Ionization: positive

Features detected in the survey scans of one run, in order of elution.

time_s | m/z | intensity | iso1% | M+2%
79 | 514.091 | 7.4e1 | - | -
79 | 544.054 | 2.9e1 | - | -
79 | 101.031 | 2.2e1 | - | -
79 | 338.083 | 2.1e1 | - | -
79 | 115.047 | 1.7e1 | - | -
80 | 115.043 | 1.9e1 | - | -
80 | 490.147 | 1.9e1 | - | -
80 | 247.027 | 1.6e1 | - | -
81 | 129.023 | 4.7e1 | - | -
81 | 139.004 | 3.2e1 | - | -
81 | 155.031 | 1.4e1 | - | -
82 | 230.989 | 1.8e1 | - | -
82 | 263.008 | 4.8e1 | - | -
83 | 157.013 | 3.3e1 | - | -
83 | 158.968 | 1.6e1 | - | -
83 | 261.030 | 1.8e1 | - | -
84 | 134.048 | 3.0e1 | - | -
84 | 396.013 | 2.4e1 | - | -
84 | 189.036 | 2.1e1 | - | -
85 | 570.015 | 2.0e1 | - | -
85 | 401.934 | 5.8e1 | - | -
85 | 102.060 | 1.8e1 | - | -
86 | 433.954 | 2.8e1 | - | -
86 | 191.018 | 2.4e1 | - | -
86 | 145.016 | 2.1e1 | - | -
86 | 372.979 | 1.6e1 | - | -
86 | 104.059 | 5.8e1 | - | -
86 | 175.025 | 5.0e1 | - | -
86 | 419.951 | 4.3e1 | - | -
86 | 147.079 | 2.9e1 | - | -
86 | 434.951 | 2.7e1 | - | -
87 | 431.939 | 5.8e1 | - | -
87 | 383.065 | 2.1e1 | - | -
88 | 134.045 | 2.4e1 | - | -
88 | 320.138 | 3.5e1 | - | -
88 | 307.067 | 2.0e1 | - | -
88 | 588.013 | 1.8e1 | - | -
89 | 158.958 | 2.0e1 | - | -
89 | 143.038 | 8.3e1 | - | -
89 | 443.931 | 3.6e1 | - | -
89 | 123.056 | 2.1e1 | - | -
90 | 405.960 | 8.1e1 | - | -
90 | 187.024 | 4.1e1 | - | -
90 | 452.967 | 3.8e1 | - | -
90 | 123.062 | 2.4e1 | - | -
90 | 426.988 | 1.5e1 | - | -
90 | 123.012 | 4.2e1 | - | -
90 | 247.125 | 3.1e1 | - | -
90 | 391.973 | 2.1e1 | - | -
91 | 157.017 | 3.9e1 | - | -
91 | 189.121 | 5.1e1 | - | -
91 | 408.996 | 4.7e1 | - | -
91 | 111.012 | 3.7e1 | - | -
91 | 481.974 | 3.5e1 | - | -
91 | 589.032 | 3.0e1 | - | -
91 | 187.105 | 2.8e1 | - | -
91 | 147.034 | 2.1e1 | - | -
92 | 287.967 | 2.4e1 | - | -
92 | 248.028 | 2.2e1 | - | -
92 | 189.040 | 1.8e1 | - | -
92 | 383.067 | 1.5e1 | - | -
92 | 155.035 | 6.4e1 | - | -
92 | 406.128 | 5.3e1 | - | -
92 | 201.954 | 1.9e1 | - | -
92 | 145.051 | 1.9e1 | - | -
93 | 275.006 | 5.5e1 | - | -
93 | 173.047 | 2.9e1 | - | -
93 | 113.969 | 2.1e1 | - | -
93 | 633.047 | 1.8e1 | - | -
93 | 335.935 | 1.5e1 | - | -
93 | 130.052 | 7.9e1 | - | -
93 | 338.075 | 7.5e1 | - | -
93 | 277.019 | 4.3e1 | - | -
93 | 106.059 | 1.4e1 | - | -
94 | 175.113 | 2.4e1 | - | -
95 | 348.061 | 3.9e1 | - | -
96 | 130.968 | 2.5e1 | - | -
98 | 211.961 | 2.0e1 | - | -
98 | 153.044 | 1.4e1 | - | -
99 | 322.074 | 2.0e1 | - | -
99 | 139.008 | 1.5e1 | - | -
104 | 104.110 | 1.7e1 | - | -
105 | 143.040 | 1.5e1 | - | -
105 | 128.957 | 2.9e1 | - | -
106 | 277.023 | 2.3e1 | - | -
106 | 275.980 | 2.0e1 | - | -
108 | 568.106 | 2.3e1 | - | -
109 | 696.032 | 7.8e1 | - | -
109 | 538.091 | 5.1e1 | - | -
109 | 308.079 | 2.2e1 | - | -
109 | 172.060 | 1.6e1 | - | -
109 | 141.963 | 5.8e1 | - | -
110 | 115.045 | 1.6e1 | - | -
110 | 113.968 | 3.0e1 | - | -
110 | 297.095 | 1.6e1 | - | -
111 | 229.152 | 7.4e1 | - | -
111 | 542.023 | 3.6e1 | - | -
111 | 525.162 | 2.0e1 | - | -
111 | 396.013 | 1.6e1 | - | -
112 | 119.054 | 5.2e1 | - | -
